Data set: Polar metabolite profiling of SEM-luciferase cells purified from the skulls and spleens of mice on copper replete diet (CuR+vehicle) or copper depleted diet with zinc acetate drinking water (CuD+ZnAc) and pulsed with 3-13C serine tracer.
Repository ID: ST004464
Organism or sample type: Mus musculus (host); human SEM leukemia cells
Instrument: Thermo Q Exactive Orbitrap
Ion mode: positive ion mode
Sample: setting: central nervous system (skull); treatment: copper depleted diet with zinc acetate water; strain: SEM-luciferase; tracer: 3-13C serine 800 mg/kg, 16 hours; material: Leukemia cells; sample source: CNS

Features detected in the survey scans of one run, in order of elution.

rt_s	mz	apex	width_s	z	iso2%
595	255.058	1.7e5	14	-	-
595	723.479	1.7e5	58	-	-
595	650.434	1.5e5	15	-	-
595	142.122	1.3e5	12	-	-
595	156.080	1.2e5	15	-	-
595	167.081	1.1e5	9	-	-
595	216.193	1.0e5	10	-	-
596	175.071	7.2e5	30	-	-
596	248.081	6.2e5	15	-	-
596	319.147	3.2e5	14	-	-
596	307.054	2.7e5	36	-	-
596	402.034	2.4e5	13	-	-
596	466.067	2.0e5	15	-	-
596	261.029	2.0e5	12	-	-
596	498.045	1.8e5	13	-	-
596	419.091	1.6e5	20	-	-
596	140.010	1.5e5	10	-	-
596	214.105	1.3e5	10	-	-
596	260.069	1.2e5	6	-	-
596	148.079	1.1e5	14	-	-
597	294.092	1.0e6	24	-	-
597	357.039	6.5e5	14	-	-
597	305.097	3.5e5	14	-	-
597	290.136	3.2e5	13	-	-
597	333.031	1.9e5	36	-	-
597	295.091	1.7e5	18	-	-
597	242.061	1.4e5	8	-	-
597	180.065	1.3e5	16	-	-
597	211.069	1.1e5	23	-	-
598	243.020	2.0e5	13	-	-
598	177.106	1.5e5	23	-	-
598	396.177	1.5e5	14	-	-
598	368.063	1.5e5	17	-	-
598	170.081	1.3e5	16	-	-
598	160.079	1.3e5	17	-	-
598	332.047	1.3e5	17	-	-
598	138.068	1.2e5	37	-	-
598	178.070	1.1e5	8	-	-
599	235.088	9.6e5	46	-	-
599	134.117	2.1e5	45	-	-
599	173.020	2.0e5	28	-	-
601	184.065	6.1e5	43	-	-
601	158.044	1.9e5	45	-	-
601	112.075	1.7e5	120	-	-
601	349.057	1.5e5	8	-	-
601	665.431	1.5e5	62	-	-
601	449.311	1.5e5	14	-	-
601	183.039	1.4e5	13	-	-
601	401.896	1.3e5	16	-	-
601	353.308	1.3e5	20	-	-
601	283.010	1.2e5	12	-	-
602	263.080	8.8e5	25	-	-
602	142.947	4.7e5	30	-	-
602	156.138	1.5e5	136	-	-
602	424.341	1.4e5	21	-	-
602	89.107	1.3e5	12	-	-
602	386.073	1.3e5	15	-	-
602	220.115	1.3e5	12	-	-
603	276.146	6.8e5	14	-	-
603	623.982	4.6e5	15	-	-
603	200.031	2.4e5	13	-	-
603	708.454	2.0e5	65	-	-
603	310.099	1.8e5	150	-	-
603	119.085	1.8e5	25	-	-
603	144.101	1.7e5	17	-	-
603	154.086	1.5e5	61	-	-
603	150.064	1.5e5	12	-	-
603	667.088	1.3e5	9	-	-
603	247.082	1.3e5	8	-	-
603	442.338	1.3e5	32	-	-
603	790.591	1.1e5	37	-	-
604	300.027	2.6e5	21	-	-
604	174.039	2.5e5	33	-	-
604	174.127	1.6e5	40	-	-
604	242.170	1.3e5	8	-	-
604	86.096	1.2e5	23	-	-
604	200.183	1.2e5	32	-	-
604	812.583	1.1e5	14	-	-
605	245.051	3.2e5	17	-	-
605	504.950	2.7e5	14	-	-
605	272.080	1.8e5	29	-	-
605	577.380	1.7e5	22	-	-
605	762.561	1.5e5	57	-	-
605	206.064	1.4e5	15	-	-
605	256.169	1.3e5	98	-	-
605	156.149	1.1e5	28	-	-
605	198.096	1.1e5	9	-	-
606	342.087	9.5e5	31	-	-
606	350.055	2.7e5	48	-	-
606	156.065	2.3e5	96	-	-
606	216.083	2.3e5	18	-	-
606	569.185	1.4e5	12	-	-
606	150.127	1.3e5	102	-	-
606	200.127	1.2e5	15	-	-
606	358.351	1.1e5	28	-	-
606	160.180	1.1e5	9	-	-
606	380.318	1.1e5	10	-	-
608	233.145	6.8e5	14	-	-
608	104.111	2.4e5	38	-	-
608	227.052	2.1e5	17	-	-
608	184.006	1.9e5	25	-	-
608	382.045	1.9e5	12	-	-
608	320.007	1.9e5	10	-	-
608	198.075	1.7e5	59	-	-
608	328.096	1.5e5	54	-	-
608	411.355	1.5e5	129	-	-
608	328.991	1.1e5	8	-	-
608	454.093	1.1e5	7	-	-
608	141.018	1.1e5	12	-	-
609	729.072	4.2e5	14	-	-
609	347.042	3.2e5	21	-	-
609	610.035	2.7e5	14	-	-
609	262.132	2.6e5	20	-	-
609	389.112	2.1e5	14	-	-
609	396.177	1.4e5	23	-	-
609	136.111	1.4e5	44	-	-
609	267.188	1.4e5	15	-	-
609	468.360	1.4e5	39	-	-
609	134.026	1.3e5	6	-	-
609	472.100	1.2e5	13	-	-
609	429.264	1.2e5	18	-	-
609	291.072	1.1e5	12	-	-
610	631.116	3.5e5	13	-	-
610	868.110	2.9e5	13	-	-
610	277.046	2.0e5	10	-	-
610	133.060	1.5e5	22	-	-
610	228.228	1.1e5	9	-	-
610	290.231	9.7e4	8	-	-
611	893.100	4.0e5	10	1	-
611	370.115	1.7e5	18	-	-
611	361.998	1.6e5	9	-	-
611	184.139	1.4e5	32	-	-
611	141.065	1.4e5	27	-	-
611	126.127	1.1e5	12	-	-
611	193.001	1.1e5	10	-	-
611	260.069	1.0e5	20	-	-
612	118.122	4.6e5	307	-	-
612	171.004	2.2e5	13	-	-
612	390.125	1.5e5	7	-	-
612	324.025	1.2e5	5	-	-
612	324.065	1.1e5	8	-	-
612	123.080	1.1e5	18	-	-
612	124.015	1.0e5	6	-	-
613	198.036	1.8e5	21	-	-
613	203.061	1.4e5	17	-	-
613	156.080	1.2e5	8	-	-
613	491.060	1.1e5	20	-	-
613	256.221	9.9e4	12	-	-
614	315.068	4.2e5	17	-	-
614	219.002	3.0e5	12	-	-
614	207.016	1.3e5	32	-	-
614	184.027	1.3e5	9	-	-
614	135.080	1.2e5	10	-	-
616	437.067	2.5e5	37	-	-
616	209.152	1.9e5	160	-	-
616	386.143	1.0e5	17	-	-
616	146.117	1.0e5	16	-	-
616	165.113	9.9e4	14	-	-
617	388.011	4.7e5	12	-	-
617	205.080	3.5e5	15	-	-
617	451.141	1.8e5	14	-	-
617	237.011	1.2e5	13	-	-
618	393.083	2.3e5	35	-	-
618	313.018	1.7e5	9	-	-
618	443.279	1.6e5	14	-	-
618	305.039	1.4e5	29	-	-
618	348.040	1.3e5	7	-	-
618	220.115	1.1e5	15	-	-
618	400.125	1.0e5	9	-	-
619	303.036	5.0e5	33	-	-
619	595.248	1.5e5	12	-	-
619	324.203	1.3e5	15	-	-
619	393.990	9.7e4	5	-	-
620	210.059	2.3e5	15	-	-
620	119.085	1.7e5	7	-	-
620	360.123	1.1e5	8	-	-
621	252.987	3.6e5	15	-	-
621	790.009	2.4e5	13	-	-
621	346.108	1.8e5	16	-	-
621	181.008	1.7e5	12	-	-
621	196.096	1.4e5	25	-	-
622	273.029	6.5e5	14	-	-
622	650.992	3.3e5	15	-	-
622	954.038	1.9e5	9	-	-
622	554.045	1.8e5	13	-	-
622	255.200	1.5e5	24	-	-
622	282.123	1.2e5	13	-	-
622	428.058	1.2e5	9	-	-
622	227.172	1.2e5	10	-	-
622	213.213	1.0e5	18	-	-
624	670.971	4.1e5	16	-	-
624	155.081	1.3e5	62	-	-
624	419.091	1.1e5	16	-	-
624	213.158	1.1e5	22	-	-
625	737.960	3.8e5	14	1	-
625	164.066	1.8e5	15	-	-
625	104.110	1.6e5	10	-	-
625	109.101	1.4e5	30	-	-
625	191.163	1.3e5	21	-	-
625	198.112	1.0e5	12	-	-
626	508.001	7.0e5	15	-	-
626	627.914	5.2e5	16	1	-
626	410.003	4.0e5	15	-	-
626	186.015	3.3e5	15	-	-
626	508.031	2.0e5	15	-	-
626	508.272	1.9e5	14	-	-
626	551.917	1.6e5	13	-	-
626	614.450	1.4e5	97	-	-
626	386.143	1.4e5	17	-	-
626	730.031	1.3e5	8	-	-
626	72.111	1.2e5	10	-	-
627	935.005	3.4e5	14	1	-
627	72.113	1.5e5	12	-	-
627	129.065	1.3e5	133	-	-
627	532.939	1.1e5	6	-	-
628	524.996	1.0e6	15	1	-
628	588.975	9.3e5	15	1	16
628	708.047	7.4e5	14	-	-
628	530.939	7.3e5	15	-	-
628	545.925	6.0e5	16	-	-
628	601.916	4.2e5	14	-	-
628	567.935	3.5e5	10	-	-
628	553.026	2.4e5	14	-	-
628	794.028	2.0e5	8	-	-
628	126.999	2.0e5	16	-	-
628	546.965	2.0e5	12	-	-
628	365.064	1.9e5	14	-	-
628	297.123	1.7e5	91	-	-
628	119.085	1.7e5	7	-	-
628	812.583	1.6e5	20	-	-
628	570.423	1.5e5	86	-	-
628	228.228	1.4e5	46	-	-
628	811.572	1.4e5	9	-	-
628	156.080	1.2e5	37	-	-
628	199.143	1.2e5	16	-	-
628	692.978	1.2e5	7	-	-
628	136.075	9.8e4	20	-	-
629	589.010	1.4e6	17	1	-
629	567.028	8.8e5	15	1	-
629	691.036	2.9e5	18	-	-
629	560.890	2.6e5	14	-	-
629	734.027	2.5e5	14	-	-
629	563.888	1.9e5	18	-	-
629	123.040	1.8e5	16	-	-
629	507.658	1.7e5	9	-	-
629	442.338	1.5e5	130	-	-
629	703.542	1.4e5	12	-	-
629	353.308	1.3e5	32	-	-
629	200.127	1.3e5	96	-	-
629	533.965	1.2e5	5	-	-
629	732.519	1.2e5	32	-	-
631	529.935	1.1e6	15	-	-
631	247.088	5.6e5	23	-	-
631	270.140	3.7e5	37	-	-
631	100.075	1.3e5	18	-	-
631	212.126	1.1e5	12	-	-
632	531.936	4.9e5	15	-	-
632	97.026	4.6e5	21	-	-
632	551.933	2.4e5	24	-	-
633	97.028	8.8e5	20	-	-
633	214.089	3.3e5	23	-	-
633	227.063	1.7e5	22	-	-
633	131.085	1.3e5	47	-	-
633	546.928	1.2e5	14	-	-
633	135.080	1.2e5	7	-	-
633	473.235	1.1e5	8	-	-
633	185.091	1.0e5	13	-	-
634	419.013	9.2e5	15	1	-
634	191.065	5.0e5	18	-	-
634	213.096	4.4e5	47	-	-
634	933.957	2.8e5	10	-	-
634	292.972	2.5e5	17	-	-
634	441.085	2.3e5	13	-	-
634	119.085	1.8e5	21	-	-
634	709.050	1.7e5	14	-	-
634	186.148	1.5e5	30	-	-
634	421.983	1.4e5	9	-	-
634	533.354	1.3e5	62	-	-
634	650.434	1.1e5	13	-	-
635	871.031	1.0e6	10	1	-
635	808.980	6.3e5	10	1	-
635	382.059	3.7e5	21	-	-
635	442.939	2.5e5	13	-	-
635	307.021	2.3e5	17	-	-
635	164.127	2.1e5	47	-	-
635	194.084	1.9e5	17	-	-
635	113.034	1.7e5	20	-	-
635	930.092	1.7e5	6	-	-
635	242.170	1.2e5	188	-	-
636	545.994	1.1e6	13	1	-
636	768.035	6.5e5	10	-	-
636	176.037	5.2e5	14	-	-
636	184.065	3.8e5	13	-	-
636	505.055	3.8e5	13	-	-
636	363.075	3.2e5	51	-	-
636	274.964	3.1e5	15	-	-
636	248.070	3.0e5	16	-	-
636	366.077	2.4e5	13	-	-
636	746.065	2.4e5	17	-	-
636	727.090	2.3e5	10	-	-
636	826.007	1.9e5	7	-	-
636	398.047	1.8e5	9	-	-
636	347.151	1.8e5	18	-	-
636	251.179	1.7e5	172	-	-
636	567.976	1.7e5	14	-	-
636	296.018	1.5e5	9	-	-
636	325.029	1.5e5	16	-	-
636	216.193	1.4e5	21	-	-
636	368.297	1.4e5	117	-	-
636	708.222	1.3e5	16	-	-
636	350.091	1.3e5	9	-	-
636	299.150	1.3e5	24	-	-
636	180.065	1.3e5	18	-	-
636	200.932	1.2e5	12	-	-
636	392.028	9.7e4	7	-	-
637	195.976	4.4e5	14	-	-
637	426.068	3.7e5	13	-	-
637	137.058	1.8e5	26	-	-
637	230.170	1.3e5	54	-	-
637	432.362	1.0e5	15	-	-
639	178.950	3.3e5	15	-	-
639	260.045	1.4e5	7	-	-
639	114.115	9.7e4	10	-	-
640	104.110	2.2e5	5	-	-
640	112.095	1.3e5	28	-	-
640	401.999	1.1e5	10	-	-
641	171.185	1.3e6	356	-	-
641	134.044	1.2e6	14	-	-
641	391.024	6.9e5	16	-	-
641	538.049	3.5e5	15	-	-
641	243.020	3.3e5	15	-	-
641	219.974	1.9e5	15	-	-
641	254.102	1.8e5	73	-	-
641	88.039	1.4e5	13	-	-
641	419.059	1.3e5	23	-	-
641	102.091	1.2e5	17	-	-
641	148.096	1.1e5	17	-	-
641	230.061	1.0e5	10	-	-
642	214.226	4.2e5	302	-	-
642	870.279	2.8e5	22	-	-
642	888.309	1.3e5	10	-	-
643	319.100	1.2e5	13	-	-
644	159.039	2.2e5	14	-	-
644	448.947	1.9e5	17	-	-
644	274.006	1.8e5	16	-	-
644	316.029	1.6e5	9	-	-
644	188.127	1.3e5	7	-	-
644	577.380	1.1e5	24	-	-
646	205.116	1.2e6	13	-	-
646	199.032	5.1e5	12	-	-
646	261.029	4.4e5	14	-	-
646	887.306	2.5e5	20	-	-
646	484.100	1.7e5	35	-	-
647	413.371	1.5e5	265	-	-
647	156.149	1.3e5	65	-	-
647	506.224	1.2e5	17	-	-
647	429.363	1.2e5	54	-	-
647	136.111	1.1e5	83	-	-
647	283.181	9.9e4	13	-	-
647	160.096	9.8e4	9	-	-
648	106.086	1.4e5	41	-	-
648	105.104	1.3e5	35	-	-
648	205.080	1.2e5	9	-	-
648	199.143	1.1e5	32	-	-
648	181.060	1.1e5	46	-	-
648	386.143	1.0e5	10	-	-
648	267.188	1.0e5	15	-	-
648	196.096	1.0e5	12	-	-
648	370.312	9.9e4	14	-	-
649	243.067	5.0e5	17	-	-
649	360.097	4.8e5	15	-	-
649	362.102	4.2e5	15	-	-
649	309.029	3.0e5	71	-	-
649	319.147	2.3e5	14	-	-
649	181.008	2.0e5	29	-	-
649	207.016	1.6e5	64	-	-
649	472.101	1.3e5	21	-	-
649	249.066	1.1e5	10	-	-
649	824.232	1.1e5	8	-	-
649	185.183	1.0e5	13	-	-
649	120.966	1.0e5	15	-	-
650	345.022	3.5e5	22	-	-
650	397.075	2.5e5	15	-	-
650	252.987	2.1e5	23	-	-
650	386.073	1.8e5	14	-	-
650	260.189	1.6e5	15	-	-
650	185.989	1.5e5	42	-	-
650	289.045	1.4e5	36	-	-
650	170.080	1.3e5	18	-	-
650	166.070	1.2e5	21	-	-
650	135.080	1.1e5	15	-	-
650	110.034	1.1e5	6	-	-
651	205.153	1.1e6	21	1	-
651	307.054	2.7e5	17	-	-
651	370.149	1.1e5	19	-	-
651	233.145	1.1e5	8	-	-
652	302.232	3.2e5	333	-	-
652	104.103	1.7e5	13	-	-
652	830.728	1.5e5	8	-	-
652	162.008	1.1e5	24	-	-
